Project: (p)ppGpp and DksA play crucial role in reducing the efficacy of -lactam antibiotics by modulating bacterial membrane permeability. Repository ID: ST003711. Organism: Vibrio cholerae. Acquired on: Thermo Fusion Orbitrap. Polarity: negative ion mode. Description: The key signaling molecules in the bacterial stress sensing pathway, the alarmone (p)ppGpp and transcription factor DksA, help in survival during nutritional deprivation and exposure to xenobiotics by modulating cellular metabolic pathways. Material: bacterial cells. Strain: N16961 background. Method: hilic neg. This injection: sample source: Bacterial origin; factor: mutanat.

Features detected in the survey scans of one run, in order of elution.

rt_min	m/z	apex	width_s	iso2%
6.73	119.0249	6.2e3	39	-
6.73	215.0328	6.0e3	23	-
6.73	300.8901	5.1e3	23	-
6.73	310.8306	4.9e3	18	-
6.73	167.9832	4.9e3	23	-
6.75	345.1782	3.7e4	7	-
6.75	92.9278	2.7e4	28	-
6.75	159.9652	1.3e4	32	-
6.75	282.7909	1.2e4	27	-
6.75	135.9208	1.1e4	27	-
6.75	180.8399	9.4e3	27	-
6.75	125.0355	9.3e3	53	-
6.75	284.7881	8.9e3	23	-
6.75	248.9734	7.9e3	67	-
6.75	119.9468	6.4e3	23	-
6.75	141.0556	6.1e3	41	-
6.75	112.0232	5.9e3	43	-
6.75	93.0092	5.8e3	28	-
6.75	358.7208	5.7e3	11	-
6.75	440.7236	5.5e3	25	-
6.75	576.7221	5.4e3	25	-
6.75	274.8874	5.2e3	21	-
6.75	155.0712	5.1e3	41	-
6.75	586.7901	5.0e3	14	-
6.75	78.9187	4.9e3	34	-
6.78	118.9694	2.2e4	25	-
6.78	150.0018	1.1e4	207	-
6.78	462.7710	7.6e3	23	-
6.78	163.0399	6.5e3	53	-
6.78	268.8141	6.3e3	23	-
6.78	212.8741	6.2e3	19	-
6.78	608.8369	6.0e3	19	-
6.78	130.0508	6.0e3	37	-
6.78	141.0920	5.3e3	39	-
6.81	115.0399	4.1e4	129	-
6.81	480.7423	8.0e3	25	-
6.81	584.7925	7.6e3	25	-
6.81	160.9113	6.3e3	28	-
6.81	294.1793	6.2e3	39	-
6.81	113.0606	5.9e3	21	-
6.81	368.8931	5.9e3	23	-
6.81	262.8456	5.6e3	25	-
6.81	452.8365	5.1e3	27	-
6.81	208.9347	4.9e3	19	-
6.81	470.8415	4.8e3	18	-
6.84	231.1351	2.6e4	7	-
6.84	99.0062	1.9e4	27	-
6.84	94.9249	1.9e4	27	-
6.84	273.0319	1.4e4	7	-
6.84	486.8155	1.3e4	23	-
6.84	251.0709	9.1e3	9	-
6.84	504.7870	8.3e3	25	-
6.84	158.9116	7.6e3	39	-
6.84	334.8957	7.5e3	18	-
6.84	213.1497	6.7e3	37	-
6.84	264.8429	6.4e3	12	-
6.84	560.7481	5.7e3	23	-
6.84	562.7456	5.7e3	18	-
6.84	380.8894	5.4e3	14	-
6.87	143.0712	4.0e4	14	-
6.87	176.8433	1.7e4	35	-
6.87	178.8429	1.7e4	35	-
6.87	502.7895	1.3e4	27	-
6.87	248.8115	7.9e3	23	-
6.87	202.9874	7.8e3	39	-
6.87	172.9578	7.4e3	27	-
6.87	270.9161	7.2e3	16	-
6.87	166.0509	6.9e3	58	-
6.87	464.7683	6.4e3	23	-
6.87	459.2027	6.3e3	39	-
6.87	144.0664	6.1e3	43	-
6.87	256.8822	5.6e3	19	-
6.87	169.0869	5.3e3	37	-
6.87	568.8186	5.0e3	19	-
6.87	408.8284	4.9e3	18	-
6.90	725.2363	2.3e4	7	-
6.90	254.8848	1.4e4	25	-
6.90	227.0441	1.1e4	9	-
6.90	510.8600	1.0e4	27	-
6.90	246.8143	8.8e3	19	-
6.90	354.8594	7.4e3	28	-
6.90	330.8147	6.6e3	21	-
6.90	310.8513	6.5e3	19	-
6.90	94.9804	6.4e3	23	-
6.90	600.7665	6.3e3	25	-
6.90	127.0763	6.1e3	41	-
6.90	127.0148	6.1e3	37	-
6.90	578.7191	5.1e3	25	-
6.90	622.7497	4.9e3	7	-
6.93	174.9924	1.3e4	37	-
6.93	346.7886	1.2e4	30	-
6.93	236.9186	1.2e4	21	-
6.93	143.0210	8.0e3	32	-
6.93	92.0252	6.3e3	37	-
6.93	191.1077	5.2e3	46	-
6.96	270.8588	3.3e4	25	-
6.96	278.9293	2.4e4	21	-
6.96	236.8613	1.9e4	7	-
6.96	160.9492	1.7e4	9	-
6.96	167.8775	1.6e4	57	-
6.96	134.9255	1.6e4	16	-
6.96	370.8151	1.5e4	9	-
6.96	272.8562	1.3e4	25	-
6.96	468.8103	1.3e4	18	-
6.96	326.8252	1.2e4	11	-
6.96	180.8400	1.0e4	9	-
6.96	228.8481	9.7e3	12	-
6.96	328.8228	7.2e3	14	-
6.96	90.9357	6.5e3	14	-
6.96	234.1582	5.9e3	43	-
6.96	336.8367	5.8e3	7	-
6.99	252.8926	5.1e4	12	-
6.99	350.8697	3.7e4	11	-
6.99	394.8595	3.4e4	11	-
6.99	296.8825	2.8e4	11	-
6.99	492.8368	2.0e4	11	-
6.99	334.8384	1.9e4	9	-
6.99	432.8154	1.8e4	9	-
6.99	370.8334	1.6e4	16	-
6.99	116.9594	1.4e4	7	-
6.99	169.8772	1.4e4	50	-
6.99	254.8908	9.9e3	11	-
6.99	396.8575	9.7e3	9	-
6.99	336.8541	8.0e3	7	-
6.99	354.8201	6.8e3	12	-
7.02	280.8875	3.9e4	9	-
7.02	448.8467	2.5e4	11	-
7.02	224.1657	1.6e4	32	-
7.02	566.7873	1.0e4	12	-
7.02	352.8678	8.6e3	11	-
7.02	144.9544	8.3e3	7	-
7.02	674.7752	7.7e3	7	-
7.02	626.8091	6.9e3	7	-
7.02	156.9647	6.8e3	12	-
7.02	414.8412	6.7e3	35	-
7.02	434.8309	6.6e3	7	-
7.02	512.8182	6.4e3	7	-
7.05	476.8416	3.5e4	9	-
7.05	384.8671	3.4e4	9	-
7.05	526.8340	2.3e4	12	-
7.05	118.9306	2.2e4	16	-
7.05	386.8646	1.9e4	9	-
7.05	564.7899	1.8e4	11	-
7.05	624.8110	1.7e4	11	-
7.05	478.8396	1.6e4	9	-
7.05	484.8417	1.5e4	9	-
7.05	664.7647	1.3e4	11	-
7.05	658.7794	1.1e4	7	-
7.05	788.7660	9.0e3	7	-
7.05	396.8764	7.0e3	7	-
7.05	353.2103	6.0e3	7	-
7.05	180.0877	5.4e3	48	-
7.08	786.7866	5.7e4	5	-
7.08	672.7959	5.4e4	7	65
7.08	378.8646	5.2e4	9	-
7.08	632.8607	4.9e4	5	-
7.08	114.9802	4.7e4	12	-
7.08	356.9414	4.6e4	5	-
7.08	426.8776	4.2e4	5	-
7.08	576.8168	3.4e4	7	-
7.08	139.9755	3.2e4	9	-
7.08	606.8639	3.2e4	5	-
7.08	650.8537	3.0e4	5	-
7.08	286.8901	3.0e4	12	-
7.08	298.9170	3.0e4	7	-
7.08	330.8980	2.9e4	7	-
7.08	770.7736	2.7e4	7	-
7.08	354.9246	2.6e4	7	-
7.08	590.8499	2.6e4	7	-
7.08	688.7909	2.6e4	9	-
7.08	412.9077	2.5e4	5	-
7.08	482.8442	2.5e4	9	-
7.08	772.7711	2.4e4	5	-
7.08	524.8549	2.2e4	5	-
7.08	590.8137	2.2e4	9	-
7.08	786.7678	2.1e4	7	-
7.08	662.7664	2.0e4	9	-
7.08	160.9930	1.9e4	9	-
7.08	454.8994	1.9e4	7	-
7.08	546.8240	1.8e4	9	-
7.08	536.8633	1.8e4	7	-
7.08	380.8800	1.7e4	7	-
7.08	230.9235	1.7e4	7	-
7.08	592.8305	1.7e4	5	-
7.08	644.8007	1.5e4	9	-
7.08	212.9574	1.5e4	7	-
7.08	380.8628	1.5e4	9	-
7.08	288.8876	1.4e4	11	-
7.08	742.7781	1.4e4	7	-
7.08	690.7891	1.4e4	7	-
7.08	143.9704	1.3e4	7	-
7.08	314.8852	1.3e4	7	-
7.08	592.8121	1.2e4	9	-
7.08	282.8857	1.1e4	9	-
7.08	282.9032	1.0e4	7	-
7.08	528.8316	9.5e3	19	-
7.08	884.7431	8.9e3	7	-
7.08	744.7765	8.6e3	7	-
7.08	726.7467	7.6e3	9	-
7.08	582.8186	7.1e3	7	-
7.11	156.9666	5.9e4	9	-
7.13	296.9587	5.4e4	9	-
7.13	119.0168	5.0e4	14	-
7.13	179.0380	4.7e4	14	-
7.19	102.9566	3.6e4	27	-
7.19	799.0003	2.1e4	7	-
7.19	359.9983	2.0e4	23	-
7.19	238.9682	1.9e4	9	-
7.19	651.0092	1.7e4	11	-
7.19	223.0610	1.7e4	7	-
7.19	518.9678	1.3e4	11	-
7.22	194.9887	6.0e4	21	-
7.22	260.9760	3.5e4	19	-
7.22	368.9768	2.8e4	16	-
7.22	266.9630	2.6e4	18	-
7.22	141.0543	2.4e4	7	-
7.22	402.9745	2.4e4	25	-
7.22	594.9762	2.1e4	16	-
7.25	687.0075	5.4e4	23	-
7.25	669.4793	4.7e4	18	-
7.25	304.9563	3.9e4	23	-
7.25	632.9523	3.9e4	14	-
7.25	576.9983	3.5e4	21	-
7.25	320.9712	3.2e4	11	-
7.25	550.9495	3.0e4	9	-
7.25	348.9664	2.6e4	23	-
7.25	430.9690	2.4e4	21	-
7.25	802.9537	2.3e4	23	-
7.25	528.9671	2.3e4	23	-
7.25	484.9775	2.0e4	7	-
7.25	610.9704	1.8e4	11	-
7.25	897.9475	1.8e4	9	-
7.25	676.9648	1.8e4	12	-
7.25	141.0503	1.7e4	10	-
7.25	697.9579	1.6e4	7	-
7.28	198.9755	5.1e4	27	-
7.28	577.0099	4.4e4	21	-
7.28	225.1109	4.0e4	25	-
7.28	912.9521	3.7e4	20	-
7.28	545.9730	3.3e4	25	-
7.28	647.9720	3.2e4	11	-
7.28	691.4922	3.1e4	18	-
7.28	960.9639	2.5e4	16	-
7.28	512.9723	2.3e4	16	-
7.28	837.9562	2.2e4	7	-
7.28	822.9837	1.9e4	21	-
7.28	927.4690	1.3e4	11	-
7.31	743.9733	5.2e4	20	-
7.31	714.9554	4.2e4	25	-
7.31	567.9857	3.9e4	21	-
7.31	347.0199	3.7e4	25	-
7.31	721.9596	3.3e4	21	-
7.31	222.9797	3.0e4	20	-
7.31	386.9329	2.8e4	20	-
7.31	600.9705	2.4e4	25	-
7.31	845.9680	2.4e4	20	-
7.31	937.5021	2.4e4	14	-
7.31	966.5228	2.2e4	16	-
7.31	595.4923	1.6e4	20	-
7.31	250.0005	1.5e4	12	-
7.34	594.9898	5.7e4	21	-
7.34	282.9759	5.5e4	25	-
7.34	628.4780	5.1e4	20	-
7.34	553.9884	5.0e4	16	-
7.34	878.9616	4.9e4	11	-
7.34	825.9763	4.9e4	18	-
7.34	784.9746	4.2e4	21	-
7.34	621.0250	4.1e4	20	-
7.34	620.9681	3.8e4	21	-
7.34	446.9639	3.6e4	23	-
7.34	803.9631	3.6e4	20	-
7.34	796.9575	3.3e4	21	-
7.34	82.0032	3.3e4	25	-
7.34	609.4895	2.6e4	14	-
7.34	830.9483	2.5e4	21	-
7.34	676.9933	2.4e4	20	-
7.34	445.9883	2.3e4	18	-
7.34	628.9660	2.2e4	21	-
7.34	685.9766	2.0e4	20	-
7.34	512.9873	1.9e4	20	-
7.34	546.9624	1.8e4	9	-
7.34	200.9726	1.8e4	14	-
7.34	223.9084	1.7e4	14	-
7.34	839.0475	1.7e4	11	-
7.37	955.9889	6.0e4	16	-
7.37	966.0215	5.8e4	12	-
7.37	751.4823	5.8e4	20	-
7.37	833.4854	5.4e4	16	-
7.37	872.0381	5.2e4	18	-
7.37	635.9920	4.9e4	16	-
7.37	702.9714	4.8e4	21	-
7.37	885.9660	4.6e4	21	-
7.37	364.9610	4.4e4	23	-
7.37	996.9903	4.3e4	16	-
7.37	710.4811	4.3e4	20	-
7.37	937.0003	4.3e4	14	-
7.37	553.0120	4.2e4	21	-
7.37	575.4958	4.2e4	21	-
7.37	948.9816	4.1e4	12	-
7.37	881.0508	4.1e4	14	-
7.37	954.0407	4.0e4	18	-
7.37	718.0470	3.5e4	12	-
7.37	874.4876	3.4e4	16	-
7.37	814.4975	3.4e4	13	-
7.37	141.1177	3.2e4	23	-
7.37	534.4943	3.1e4	14	-
7.37	945.0108	3.0e4	12	-
7.37	896.5010	3.0e4	11	-
7.37	855.4990	2.9e4	18	-
7.37	650.4913	2.8e4	18	-
7.37	942.9995	2.6e4	20	-
7.37	414.0067	2.1e4	21	-
7.37	948.0363	1.9e4	14	-
7.37	223.0511	1.9e4	21	-
7.37	469.1561	1.8e4	14	-
7.37	617.2243	1.7e4	32	-
7.37	141.0998	1.7e4	16	-
7.40	140.9187	5.5e4	21	-
7.40	528.9849	4.3e4	21	-
7.40	866.9775	3.9e4	18	-
7.40	802.5165	3.4e4	14	-
7.40	305.0734	3.1e4	12	-
7.40	141.0865	3.0e4	20	-
7.40	773.4961	2.8e4	16	-
7.40	985.5113	2.8e4	14	-
7.40	141.2007	2.4e4	25	-
7.40	141.0593	2.3e4	21	-
7.40	919.9607	2.1e4	12	-
7.43	884.0180	5.4e4	14	-
7.43	925.0201	5.4e4	16	-
7.43	720.0118	4.8e4	14	-
7.43	792.4844	4.2e4	16	-
7.43	304.9598	4.0e4	20	-
7.43	831.0358	3.6e4	18	-
7.43	140.9641	3.3e4	16	-
7.43	907.9792	3.3e4	18	-
7.43	732.4937	3.2e4	16	-
7.43	790.0344	3.1e4	18	-
7.43	610.9885	2.9e4	20	-
7.43	223.0617	2.8e4	18	-
7.43	265.0168	2.4e4	25	-
7.43	994.9558	2.2e4	20	-
7.43	729.9755	2.0e4	20	-
7.43	140.9335	1.6e4	16	-
7.43	140.9685	1.5e4	11	-
7.43	140.9325	1.4e4	14	-
7.46	127.9964	6.0e4	25	-
7.46	947.0327	5.2e4	20	-
7.46	897.5319	5.1e4	21	-
7.46	645.0163	5.1e4	16	-
7.46	303.6104	5.1e4	16	-
7.46	306.4459	5.0e4	16	-
7.46	446.9821	4.9e4	23	-
7.46	879.5468	4.9e4	14	-
7.46	913.0399	4.7e4	7	-
7.46	659.0014	4.5e4	21	-
7.46	389.0606	4.3e4	14	-
7.46	385.0078	4.1e4	16	-
7.46	686.5192	4.0e4	12	-
7.46	797.5434	4.0e4	14	-
7.46	961.5504	3.8e4	16	-
7.46	554.4905	3.7e4	14	-
7.46	978.0012	3.6e4	14	-
7.46	691.2086	3.3e4	16	-
7.46	679.0103	3.2e4	14	-
7.46	222.1364	2.9e4	16	-
7.46	471.7437	2.8e4	11	-
7.46	466.3381	2.6e4	12	-
7.46	577.5663	2.4e4	14	-
7.46	211.0086	2.2e4	25	-
7.46	143.9912	2.2e4	28	-
7.46	547.6067	1.7e4	11	-
7.46	720.5140	1.7e4	12	-
7.49	705.9861	6.0e4	7	-
7.49	140.9178	6.0e4	9	-
7.49	858.0127	4.2e4	7	-
7.49	787.9882	3.6e4	9	-
7.49	776.0076	3.6e4	12	-
7.49	140.9465	3.5e4	21	-
7.49	84.9905	2.9e4	32	-
7.49	141.0423	2.7e4	18	-
7.49	140.9822	2.6e4	20	-
7.49	799.0005	2.1e4	7	-
7.49	140.0091	1.8e4	7	-
7.49	872.5393	1.8e4	16	-
7.49	85.5932	1.7e4	12	-
7.52	658.9549	3.6e4	9	-
7.52	606.9987	3.2e4	5	-
7.52	799.9699	2.9e4	9	-
7.52	688.9739	2.9e4	20	-
7.52	966.9605	2.7e4	9	-
7.52	141.1196	1.9e4	20	-
7.55	630.9605	4.0e4	5	-
7.55	166.9937	3.5e4	28	-
7.55	598.9546	3.1e4	5	-
7.55	346.9741	2.6e4	7	-
7.55	428.9772	2.6e4	5	-
7.55	238.9682	2.1e4	23	-
7.55	494.9488	1.7e4	9	-
7.58	142.9959	4.8e4	46	-
